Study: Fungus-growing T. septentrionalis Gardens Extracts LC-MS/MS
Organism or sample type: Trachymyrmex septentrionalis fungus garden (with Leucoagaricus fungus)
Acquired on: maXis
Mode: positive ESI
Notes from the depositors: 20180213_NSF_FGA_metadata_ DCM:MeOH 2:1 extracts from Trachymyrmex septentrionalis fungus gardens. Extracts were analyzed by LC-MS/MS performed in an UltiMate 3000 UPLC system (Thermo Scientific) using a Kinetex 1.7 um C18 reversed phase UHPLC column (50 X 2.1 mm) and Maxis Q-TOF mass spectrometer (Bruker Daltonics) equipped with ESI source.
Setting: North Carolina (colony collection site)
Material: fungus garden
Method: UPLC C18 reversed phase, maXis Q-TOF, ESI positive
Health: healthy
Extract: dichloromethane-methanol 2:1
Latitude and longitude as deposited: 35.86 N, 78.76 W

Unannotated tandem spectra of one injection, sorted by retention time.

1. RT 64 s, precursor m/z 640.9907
#Product m/z,rel_int
372.8810,331
602.0107,999
602.0604,570
602.1080,375
603.0149,234
603.0444,375
603.9172,257
622.0507,278
630.9803,257
631.1595,251

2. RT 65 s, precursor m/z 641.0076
#Product m/z,rel_int
352.9667,118
538.0285,118
538.9289,102
540.0299,99
578.9250,147
579.9705,118
582.0452,108
602.0185,999
622.0175,99
631.0059,105

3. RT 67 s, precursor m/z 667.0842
#Product m/z,rel_int
539.9958,99
558.0107,48
622.0223,999
622.1070,242
623.0204,178
623.1038,35

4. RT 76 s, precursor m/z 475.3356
#Product m/z,rel_int
249.1663,999
249.2232,195
250.1464,57
250.1698,109
250.2273,32

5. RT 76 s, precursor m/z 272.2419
#Product m/z,rel_int
100.1181,999
101.1131,77
127.0916,77
140.9188,78
158.9288,66
204.9425,53
209.1778,443
210.1631,82
227.1846,567
228.1978,54

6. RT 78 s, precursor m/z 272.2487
#Product m/z,rel_int
100.1118,999
125.0982,79
138.9028,67
139.0860,82
141.1115,53
182.1520,74
209.1651,704
210.1646,108
227.1745,755
228.1801,93

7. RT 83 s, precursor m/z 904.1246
#Product m/z,rel_int
283.0935,486
284.0919,241
303.0320,151
517.4379,159
521.0081,210
540.8078,255
622.0418,178
644.0183,999
645.9887,166
713.9647,161

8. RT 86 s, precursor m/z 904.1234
#Product m/z,rel_int
283.0812,89
283.1047,266
284.0995,80
326.9033,67
510.9749,86
644.0157,999
645.0076,195
703.8793,67
752.2061,119
879.9738,85

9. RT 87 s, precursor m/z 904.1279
#Product m/z,rel_int
166.0478,81
265.1665,87
281.2215,166
283.1110,435
287.1160,93
466.8689,112
521.1309,96
644.0037,999
645.0027,249
646.0084,90

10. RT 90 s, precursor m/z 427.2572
#Product m/z,rel_int
121.1157,209
126.0690,134
167.1040,115
183.1486,216
211.1324,384
211.1535,276
213.1382,136
217.1213,999
218.1285,190
314.1821,506

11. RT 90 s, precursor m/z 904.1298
#Product m/z,rel_int
250.9499,80
281.2061,72
283.1075,235
284.1339,88
285.0934,69
388.0458,82
497.5999,88
567.9825,83
644.0182,999
645.0341,160

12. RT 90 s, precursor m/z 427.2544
#Product m/z,rel_int
96.0846,181
99.0644,132
183.1518,478
217.1143,780
218.1322,127
291.1556,201
309.1945,145
314.1706,999
315.1814,142
326.7903,138

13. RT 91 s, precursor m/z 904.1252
#Product m/z,rel_int
144.0779,131
220.8627,132
283.1041,396
409.0219,157
453.9803,118
642.4152,118
644.0225,999
645.0228,177
705.9875,154
711.9435,115

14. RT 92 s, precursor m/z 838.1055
#Product m/z,rel_int
131.0771,71
144.0811,393
217.0873,330
218.1084,97
415.9910,75
622.0288,999
623.0270,142
643.9061,71
644.0297,152
644.9993,82

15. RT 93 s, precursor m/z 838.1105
#Product m/z,rel_int
144.0812,238
145.0981,53
217.0948,309
283.0949,87
437.1131,62
622.0254,999
623.0363,81
623.0690,188
643.9972,231
644.0715,74

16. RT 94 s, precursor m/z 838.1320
#Product m/z,rel_int
144.0802,152
145.0934,112
217.0493,78
217.0933,278
217.1101,267
622.0482,999
622.1345,179
623.0010,145
644.0114,281
740.8896,94

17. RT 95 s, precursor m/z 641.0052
#Product m/z,rel_int
147.0547,180
329.1612,253
339.1021,213
384.1471,193
491.8867,155
513.1482,201
602.0146,999
619.9661,193
631.0131,161
641.0028,229

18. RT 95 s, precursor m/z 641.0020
#Product m/z,rel_int
215.1461,279
229.0410,230
233.0093,273
320.7998,230
456.0059,304
602.0417,999
603.0384,287
622.0012,256
622.0498,256
631.4835,273

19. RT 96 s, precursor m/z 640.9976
#Product m/z,rel_int
270.8982,198
382.9252,217
422.9464,220
464.3974,244
518.0190,203
540.0046,227
601.8319,155
601.9357,189
602.0353,999
603.0238,464

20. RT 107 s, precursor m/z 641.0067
#Product m/z,rel_int
228.9763,133
250.1546,145
393.9688,133
519.9924,133
537.9932,121
582.0224,462
602.0285,999
603.0070,259
603.0490,139
604.0162,235

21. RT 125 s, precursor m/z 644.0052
#Product m/z,rel_int
190.9761,263
197.8871,246
296.9482,226
447.0549,315
455.9327,257
519.0179,315
541.0096,198
602.0323,999
604.0195,229
637.8900,291

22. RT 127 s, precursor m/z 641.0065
#Product m/z,rel_int
260.9645,146
352.8894,143
476.9810,153
524.2501,133
553.1197,136
582.0179,215
582.1020,187
601.9204,343
602.0264,999
603.0651,160

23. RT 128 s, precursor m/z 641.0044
#Product m/z,rel_int
300.9745,87
302.0263,80
341.1878,134
348.9980,92
387.2528,102
528.1949,99
540.0112,81
602.0363,999
603.0243,253
641.0104,169

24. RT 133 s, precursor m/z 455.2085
#Product m/z,rel_int
114.0513,113
169.1244,134
170.1606,105
196.0848,90
215.1385,999
216.1500,168
241.0794,125
274.0738,119
338.1472,110
343.7426,84

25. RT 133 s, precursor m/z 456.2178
#Product m/z,rel_int
129.0660,190
167.0737,237
167.0945,302
196.0664,163
213.0863,150
215.1360,999
216.1470,406
241.0423,150
241.0971,351
350.0756,161

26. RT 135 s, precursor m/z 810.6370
#Product m/z,rel_int
138.0509,283
146.0797,183
168.0703,215
170.0804,288
188.0905,999
218.0620,281
405.1458,196
421.1460,283
476.1156,147
608.2211,357

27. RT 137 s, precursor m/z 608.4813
#Product m/z,rel_int
126.0564,208
128.0665,249
138.0595,118
146.0798,203
169.0687,112
170.0793,420
188.0941,999
218.0691,241
405.1689,122
421.1446,169

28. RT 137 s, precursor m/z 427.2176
#Product m/z,rel_int
116.0746,178
140.0692,230
167.0869,187
176.8998,151
183.1565,133
201.1125,186
215.1387,999
216.1364,154
220.9069,164
303.0706,148

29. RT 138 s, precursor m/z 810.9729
#Product m/z,rel_int
128.0773,242
138.0563,335
170.0759,343
170.0982,382
188.1013,999
188.1217,616
204.1009,388
421.1595,210
608.1611,188
608.2858,203

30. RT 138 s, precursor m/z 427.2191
#Product m/z,rel_int
137.1265,127
140.0758,161
169.1346,364
181.0777,120
185.0820,135
215.1332,999
215.1680,116
216.0531,196
216.1260,121
292.1246,189

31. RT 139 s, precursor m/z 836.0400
#Product m/z,rel_int
143.9949,132
215.0300,999
216.0363,113
217.0243,109
320.8909,75
431.0526,82
449.4891,83
623.0184,76
679.9630,72
703.2661,75

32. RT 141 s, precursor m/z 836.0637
#Product m/z,rel_int
215.0273,999
216.0355,198
217.0229,157
234.0193,57
250.9399,36
464.7852,38
528.6432,52
601.6265,36
644.0211,69
705.9637,50

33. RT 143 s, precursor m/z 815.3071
#Product m/z,rel_int
138.0525,193
146.0789,184
170.0841,438
188.0952,999
202.1166,220
218.0722,242
236.0830,220
421.1506,272
608.2368,203
626.2386,173

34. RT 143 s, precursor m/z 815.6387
#Product m/z,rel_int
170.0766,607
184.1003,392
188.0878,999
202.1030,681
204.0784,429
405.1401,436
421.1304,379
423.1473,452
608.2094,828
608.2480,462

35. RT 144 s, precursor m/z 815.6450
#Product m/z,rel_int
168.0606,446
170.0856,548
188.0927,999
202.0853,412
202.1131,357
204.0910,257
421.1768,356
608.2145,395
608.2789,404
622.2477,281

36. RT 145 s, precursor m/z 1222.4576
#Product m/z,rel_int
170.0861,374
188.0940,754
202.1074,585
405.1579,474
421.1443,661
421.1700,476
423.1744,388
608.1731,388
608.2639,999
609.2603,392

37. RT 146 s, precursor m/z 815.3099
#Product m/z,rel_int
128.0747,263
138.0573,363
170.0858,693
188.0918,999
202.1148,786
204.0865,387
218.0654,445
421.1635,399
608.2145,652
622.2485,163

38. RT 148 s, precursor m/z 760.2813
#Product m/z,rel_int
138.0581,299
168.0724,341
170.0809,584
188.0912,999
189.0920,473
218.0555,313
387.1461,273
421.1404,309
721.9457,279
739.9607,271

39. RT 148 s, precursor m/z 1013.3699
#Product m/z,rel_int
128.0747,294
188.1002,999
405.1531,210
405.1805,241
421.1518,403
423.1680,272
432.1435,217
608.2337,692
609.2235,310
644.0291,286

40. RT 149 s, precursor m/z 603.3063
#Product m/z,rel_int
147.0711,302
166.0612,159
169.1335,272
197.1430,160
244.1358,999
343.0685,172
356.1309,165
475.0919,175
504.2525,207
603.3037,389

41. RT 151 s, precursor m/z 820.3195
#Product m/z,rel_int
138.0639,292
184.0972,295
188.0953,629
202.1089,999
204.0945,689
218.0703,296
421.1505,332
608.2388,381
622.2405,295
622.2765,322

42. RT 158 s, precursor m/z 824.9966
#Product m/z,rel_int
126.0577,102
138.0546,272
146.0861,164
170.0870,176
184.1003,446
188.0928,353
202.1095,999
218.0607,172
421.1432,260
622.2529,173

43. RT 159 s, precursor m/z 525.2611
#Product m/z,rel_int
147.0806,266
165.1035,52
183.1487,73
227.1190,107
228.1021,69
244.1349,999
245.1321,148
282.1481,54
314.1654,78
314.1870,82

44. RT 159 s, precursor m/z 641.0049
#Product m/z,rel_int
138.0571,201
212.1022,478
227.1051,207
230.1117,197
327.1636,205
407.7158,205
513.5773,213
602.0488,999
603.0544,344
639.2993,209

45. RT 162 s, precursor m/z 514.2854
#Product m/z,rel_int
155.0839,704
159.0766,456
187.0793,443
243.1349,337
256.1253,342
284.1163,807
285.1076,459
302.1436,441
383.2173,334
415.2158,999

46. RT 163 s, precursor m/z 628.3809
#Product m/z,rel_int
169.1368,256
183.1510,267
197.1320,541
211.1394,289
217.0845,288
217.1198,999
294.1858,321
312.1911,529
411.2494,934
528.2881,250

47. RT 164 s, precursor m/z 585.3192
#Product m/z,rel_int
169.1370,247
198.1324,443
226.1251,999
325.1794,231
339.1993,243
357.1650,226
371.1961,275
486.2583,385
558.0137,278
558.0565,308

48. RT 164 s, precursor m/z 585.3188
#Product m/z,rel_int
148.0646,351
167.0920,199
185.0259,199
197.1325,271
198.1357,279
226.1205,999
371.1880,230
475.9932,300
486.2618,267
558.0149,271

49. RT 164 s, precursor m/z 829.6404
#Product m/z,rel_int
138.0535,127
184.1014,301
202.1091,999
203.1141,154
204.0940,178
218.0680,159
419.1884,221
421.1535,326
437.1906,126
622.2540,227

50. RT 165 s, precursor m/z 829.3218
#Product m/z,rel_int
138.0575,530
184.0941,790
186.0766,243
202.1083,999
419.1873,234
421.1479,304
437.1844,283
622.2577,728
623.2637,283
660.2634,218

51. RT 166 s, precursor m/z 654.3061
#Product m/z,rel_int
102.0492,229
115.0791,648
226.1336,877
227.1035,253
276.1161,284
356.1568,263
356.1835,297
373.1838,999
458.1058,250
622.0251,267

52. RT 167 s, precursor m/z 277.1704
#Product m/z,rel_int
130.0521,498
131.0580,217
137.0757,222
147.0785,285
169.1342,534
183.1544,646
197.1291,233
211.1519,999
227.1185,311
244.1301,768

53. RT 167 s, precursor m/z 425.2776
#Product m/z,rel_int
118.0791,123
155.1473,148
183.1533,407
195.1189,128
197.0788,120
215.1450,999
216.1459,206
217.1432,139
312.1938,651
313.2028,417

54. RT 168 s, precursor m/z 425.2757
#Product m/z,rel_int
183.1156,217
195.1059,159
211.1247,217
212.1522,175
214.9803,182
215.1372,999
312.1643,619
312.1880,895
313.1915,318
399.1690,205

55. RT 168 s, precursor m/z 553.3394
#Product m/z,rel_int
140.0770,151
147.0704,258
183.1502,440
211.1492,381
227.1048,148
244.1236,999
245.1321,93
260.9728,97
264.2080,84
343.1900,142

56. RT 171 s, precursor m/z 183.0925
#Product m/z,rel_int
115.0433,96
115.0648,49
116.0334,28
129.0500,22
129.0723,23
142.0675,36
167.0596,23
168.0341,42
168.0683,107
183.0890,999

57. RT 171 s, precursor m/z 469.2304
#Product m/z,rel_int
167.0851,213
174.0251,101
183.1559,187
195.0764,259
209.0811,97
213.0914,99
229.1215,137
229.1521,999
292.1473,110
370.1651,95

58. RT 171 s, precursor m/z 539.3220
#Product m/z,rel_int
183.1492,313
211.1434,276
212.0997,320
215.1391,999
225.1290,122
264.1385,182
267.0953,183
295.1247,133
426.2327,217
539.3245,219

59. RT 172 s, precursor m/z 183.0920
#Product m/z,rel_int
115.0568,164
116.0558,69
133.0182,30
142.0632,93
143.0591,32
166.0684,33
167.0704,32
168.0639,54
169.0670,45
183.0885,999

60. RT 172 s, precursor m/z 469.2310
#Product m/z,rel_int
102.0621,172
134.0825,105
167.0814,109
181.1001,127
207.1416,112
229.0223,129
229.1602,999
230.1521,191
241.0825,118
283.0211,104

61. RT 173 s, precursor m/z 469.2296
#Product m/z,rel_int
167.0827,141
184.9384,171
188.0833,166
195.0655,175
196.1109,167
212.0458,162
229.1609,999
230.1602,173
292.1047,213
365.8508,204

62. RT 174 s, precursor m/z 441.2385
#Product m/z,rel_int
140.0713,75
150.0586,77
169.1088,70
197.1307,108
229.1554,999
264.1339,90
292.1344,65
324.8222,88
438.2429,64
439.2459,228

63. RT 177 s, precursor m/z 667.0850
#Product m/z,rel_int
477.9822,41
539.9636,50
540.0035,79
540.0568,42
622.0108,999
622.0968,238
623.0237,143
623.1207,43
624.0051,38
624.0405,42

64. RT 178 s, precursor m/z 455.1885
#Product m/z,rel_int
169.1416,76
213.0475,97
239.0854,999
240.0938,232
261.1448,90
283.0849,129
319.0718,81
319.0962,97
384.2113,77
412.0315,87

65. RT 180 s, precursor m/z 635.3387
#Product m/z,rel_int
195.1125,82
209.0819,65
211.1450,65
217.1209,448
218.1223,56
296.1497,53
314.1755,999
315.1725,168
391.2394,69
419.2520,60

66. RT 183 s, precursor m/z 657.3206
#Product m/z,rel_int
243.1374,58
387.2400,98
556.2791,81
557.2481,54
591.1848,57
595.2900,74
595.3231,119
602.0123,84
608.7225,57
657.3279,999

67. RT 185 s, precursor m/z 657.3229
#Product m/z,rel_int
98.0574,131
159.0797,115
200.1394,126
229.1793,115
274.1487,136
280.1263,109
320.1057,105
432.2595,115
556.2664,345
657.3200,999

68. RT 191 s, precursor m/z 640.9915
#Product m/z,rel_int
261.1150,215
280.9684,223
322.9944,211
383.1727,221
426.1630,255
476.5511,209
602.0121,999
602.0685,297
602.9744,247
602.9996,353

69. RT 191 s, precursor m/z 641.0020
#Product m/z,rel_int
350.1999,140
379.0300,133
401.7084,163
457.6685,166
601.9631,318
602.0348,999
603.0469,151
608.2488,156
615.3734,196
631.0487,163

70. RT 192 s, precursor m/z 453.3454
#Product m/z,rel_int
100.1142,293
182.1527,250
209.1645,460
210.1507,740
211.1546,167
226.1894,225
326.2808,268
336.2250,216
435.3288,272
453.3411,999

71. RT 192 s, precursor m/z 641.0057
#Product m/z,rel_int
189.0899,140
269.9229,143
301.2934,140
403.1764,164
503.6830,165
540.0262,167
602.0319,999
603.0259,211
637.9926,148
641.0041,398

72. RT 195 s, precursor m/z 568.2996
#Product m/z,rel_int
169.1337,999
170.1301,123
197.1269,382
213.0882,223
231.1702,108
241.0810,261
328.2095,172
328.2397,153
328.6703,97
338.1310,195

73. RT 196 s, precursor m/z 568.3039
#Product m/z,rel_int
169.1360,999
197.1259,155
213.0953,174
222.0865,147
227.1024,201
287.1671,156
295.0977,156
328.2163,395
409.2149,161
474.7868,147

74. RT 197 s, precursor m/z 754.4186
#Product m/z,rel_int
211.1431,428
212.0959,148
229.1577,150
440.2533,216
447.2332,133
479.0047,108
544.2821,999
544.3340,120
545.2817,263
711.9273,112

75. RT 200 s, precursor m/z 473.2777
#Product m/z,rel_int
98.0594,416
142.0920,189
160.0587,149
183.1423,202
211.1428,354
238.0766,165
263.1339,999
264.1678,206
272.0612,158
360.1968,668

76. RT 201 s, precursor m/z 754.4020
#Product m/z,rel_int
186.9282,206
211.1402,256
361.2202,220
365.1391,220
418.0276,208
439.2137,189
544.2728,999
545.2646,269
573.1190,210
635.0654,191

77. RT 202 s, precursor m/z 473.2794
#Product m/z,rel_int
183.1549,386
184.1546,187
195.0915,178
211.1424,291
229.1384,203
263.1342,999
264.1365,236
360.1932,662
360.2333,188
361.1938,253

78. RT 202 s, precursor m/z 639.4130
#Product m/z,rel_int
211.1517,527
215.1362,182
229.1524,180
294.1921,268
301.0179,184
411.2611,231
412.2596,226
582.0206,238
602.0191,999
603.0179,357

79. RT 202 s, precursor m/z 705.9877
#Product m/z,rel_int
197.1259,203
296.1983,136
297.2012,200
312.1964,296
314.6806,124
602.0258,220
644.0208,999
699.9420,125
702.3806,264
703.4299,141

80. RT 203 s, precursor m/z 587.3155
#Product m/z,rel_int
183.1433,151
184.1116,180
211.1449,537
212.1188,195
263.1442,999
264.1465,146
307.1877,218
308.1750,197
475.9984,170
558.0072,259

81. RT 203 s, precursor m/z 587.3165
#Product m/z,rel_int
167.1290,176
195.0765,247
211.1404,207
212.1029,579
263.0967,245
263.1398,999
307.1806,254
377.1735,202
534.8712,160
558.0169,435

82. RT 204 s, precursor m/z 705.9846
#Product m/z,rel_int
223.1555,212
294.1801,162
296.1947,170
312.1904,300
430.0082,163
472.7101,152
644.0259,999
645.0165,303
704.3676,152
705.9811,225

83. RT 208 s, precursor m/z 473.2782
#Product m/z,rel_int
120.0808,303
195.1127,204
217.1361,999
245.1321,437
263.1361,417
279.1721,328
326.2087,213
342.1802,245
360.1969,202
376.2132,292

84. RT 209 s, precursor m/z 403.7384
#Product m/z,rel_int
133.0846,999
144.0755,886
171.1023,428
177.1190,602
187.0547,619
196.0898,519
221.1552,436
321.1999,628
359.1801,436
373.2053,441

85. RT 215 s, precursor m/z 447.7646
#Product m/z,rel_int
100.0853,304
133.0882,999
134.0896,263
166.1237,376
177.1193,574
188.0680,311
222.1489,317
224.0714,229
287.1410,332
365.6864,232

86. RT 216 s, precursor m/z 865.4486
#Product m/z,rel_int
213.1316,329
268.1640,290
278.1539,999
296.1642,357
391.2458,425
544.2794,777
546.2828,276
599.3087,508
600.3051,261
698.3690,266

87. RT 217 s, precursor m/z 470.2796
#Product m/z,rel_int
102.0669,365
133.0900,999
133.1206,342
144.0786,307
145.0652,266
177.1132,342
178.1164,268
188.1020,524
229.1312,243
447.7558,250

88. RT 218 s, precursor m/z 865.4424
#Product m/z,rel_int
245.1190,239
278.1556,467
296.1655,241
419.2299,411
544.2797,999
545.2871,274
599.3254,542
698.3959,216
699.3519,228
705.9737,312

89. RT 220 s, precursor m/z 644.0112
#Product m/z,rel_int
129.0650,192
389.2761,237
455.9812,192
498.1745,192
602.0084,743
603.0178,297
603.0577,258
616.1854,224
641.3719,361
644.0207,999

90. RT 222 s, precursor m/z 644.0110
#Product m/z,rel_int
215.0844,185
253.0825,173
323.2133,187
326.2327,194
334.7798,196
366.1026,171
582.0071,350
602.0131,999
639.9681,237
644.0073,760

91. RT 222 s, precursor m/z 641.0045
#Product m/z,rel_int
274.1055,123
280.9862,183
356.1737,130
380.0863,128
409.1432,191
492.2037,128
504.5774,132
602.0131,999
602.0806,184
603.0299,244

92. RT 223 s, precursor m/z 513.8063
#Product m/z,rel_int
133.0872,999
147.0819,255
177.1122,502
178.1167,261
201.1215,289
257.1449,261
287.1599,272
306.1545,359
331.1605,314
418.3094,283

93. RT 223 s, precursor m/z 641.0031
#Product m/z,rel_int
209.1060,86
213.1198,89
437.2230,81
518.0053,112
579.1684,106
583.2455,83
602.0270,999
603.0275,161
623.0156,82
629.8448,95

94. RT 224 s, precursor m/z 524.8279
#Product m/z,rel_int
102.0707,186
115.0606,144
124.0819,290
133.0882,999
142.1090,130
155.1016,131
177.1117,343
219.0936,157
234.0879,130
372.0577,150

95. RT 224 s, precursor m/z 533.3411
#Product m/z,rel_int
102.0691,202
117.0934,161
133.0875,999
144.0825,150
151.1074,129
177.1165,432
203.1134,113
210.1166,163
221.1420,117
248.8924,132

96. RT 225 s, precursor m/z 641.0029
#Product m/z,rel_int
267.9490,123
280.9540,117
403.0086,124
420.2173,158
432.0507,130
490.2735,131
574.9167,123
602.0309,999
603.0287,205
641.0025,169

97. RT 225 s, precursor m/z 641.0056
#Product m/z,rel_int
338.9680,144
360.1971,125
455.2491,138
466.8937,138
469.2321,159
487.1328,148
602.0078,999
603.0241,271
621.0217,143
640.9973,159

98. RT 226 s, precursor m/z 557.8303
#Product m/z,rel_int
117.0902,164
133.0835,999
144.0774,449
166.0899,167
175.0954,185
177.1130,529
221.1432,274
241.1403,162
309.1882,270
435.2061,236

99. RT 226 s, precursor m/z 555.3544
#Product m/z,rel_int
102.0608,506
133.0824,999
133.1025,528
144.0702,255
175.0918,258
177.1022,635
177.1305,394
199.1160,307
221.1305,402
229.1546,218

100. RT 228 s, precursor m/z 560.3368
#Product m/z,rel_int
124.0800,126
133.0875,999
144.0784,106
177.1168,240
184.0444,87
238.8934,85
344.1141,105
390.8820,85
429.2916,93
558.2728,99

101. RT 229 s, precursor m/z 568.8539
#Product m/z,rel_int
115.0723,176
133.0911,999
134.0828,150
155.1099,194
177.1219,743
222.1399,180
244.0878,182
367.1030,190
387.1870,209
530.1000,176

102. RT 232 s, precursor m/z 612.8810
#Product m/z,rel_int
102.0670,137
120.0875,119
133.0875,999
146.0911,134
155.0978,247
177.0816,127
177.1124,404
178.1097,118
202.1299,122
351.1977,150

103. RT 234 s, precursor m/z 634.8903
#Product m/z,rel_int
117.0904,175
131.0695,300
133.0856,999
144.0758,182
155.1010,282
177.1064,362
210.1188,182
252.9982,196
365.0647,209
423.2670,189

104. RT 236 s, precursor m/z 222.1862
#Product m/z,rel_int
110.0542,57
136.0872,110
149.0983,56
150.0975,58
166.1243,113
175.1040,89
176.1173,52
192.1335,68
206.1597,97
222.1872,999

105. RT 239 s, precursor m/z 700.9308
#Product m/z,rel_int
177.1108,392
220.1141,197
221.1338,174
223.1584,162
288.1218,162
325.0548,218
637.8737,153
644.0118,999
676.1720,174
685.9931,230

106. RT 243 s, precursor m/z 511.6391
#Product m/z,rel_int
124.0901,191
133.0872,999
144.0710,157
157.0852,146
160.1063,152
233.2286,145
243.1231,173
311.2131,154
412.8447,142
508.7947,160

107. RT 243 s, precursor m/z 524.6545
#Product m/z,rel_int
133.0648,105
133.0867,999
147.0366,146
159.1063,124
166.0825,129
177.1151,200
265.1697,209
341.1026,108
492.1699,121
496.6974,127

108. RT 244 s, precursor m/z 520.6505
#Product m/z,rel_int
102.0690,666
111.0703,214
111.0853,339
128.1057,216
133.0859,999
158.1026,244
165.0842,277
177.1233,214
189.0215,223
215.1029,219

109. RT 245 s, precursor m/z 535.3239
#Product m/z,rel_int
102.0635,337
133.0872,785
144.0852,210
175.0958,259
177.1150,999
213.1293,206
221.1433,345
223.1051,210
307.1313,223
459.2860,206

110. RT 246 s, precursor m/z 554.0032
#Product m/z,rel_int
102.0649,131
113.0597,128
115.0778,143
133.0839,999
152.0609,143
157.1277,138
177.1123,689
221.1285,205
393.2181,148
525.2615,171

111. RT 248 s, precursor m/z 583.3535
#Product m/z,rel_int
102.0598,206
124.0841,217
133.0901,800
144.0842,389
176.1020,166
177.1152,999
221.1364,316
254.1481,204
287.1540,186
449.9928,202

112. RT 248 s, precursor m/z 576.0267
#Product m/z,rel_int
102.0760,208
133.0863,999
155.0959,192
177.1167,267
221.1378,180
283.1660,265
339.8990,177
375.1979,174
396.8727,187
463.2340,203

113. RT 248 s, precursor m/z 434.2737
#Product m/z,rel_int
133.0872,194
169.1151,393
169.1397,377
197.1304,999
217.1469,247
294.1784,198
296.2059,453
393.2324,268
395.2677,987
396.2617,378

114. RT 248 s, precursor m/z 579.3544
#Product m/z,rel_int
117.0879,114
133.0872,999
134.0896,138
144.0763,138
146.0950,367
155.0948,125
177.0826,118
177.1192,218
221.1302,144
415.2690,132

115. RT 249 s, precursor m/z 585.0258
#Product m/z,rel_int
102.0659,298
120.0757,198
133.0842,999
144.0747,214
166.1044,239
168.1101,363
177.1127,459
178.1139,188
221.1365,339
558.0150,419

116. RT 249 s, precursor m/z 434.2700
#Product m/z,rel_int
120.0836,516
197.1298,999
198.1368,396
294.1876,290
296.2020,717
297.1898,303
367.2749,267
393.2521,295
395.2736,928
396.2821,384

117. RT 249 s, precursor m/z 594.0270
#Product m/z,rel_int
102.0679,118
117.0905,122
131.0652,199
133.0632,107
133.0872,999
155.1055,135
168.1016,142
177.1131,331
178.1138,145
263.1081,103

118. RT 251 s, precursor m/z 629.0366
#Product m/z,rel_int
102.0700,223
133.0876,999
144.0764,426
166.0902,274
177.1114,884
221.1365,279
313.9598,208
349.1873,292
544.0161,182
623.0557,232
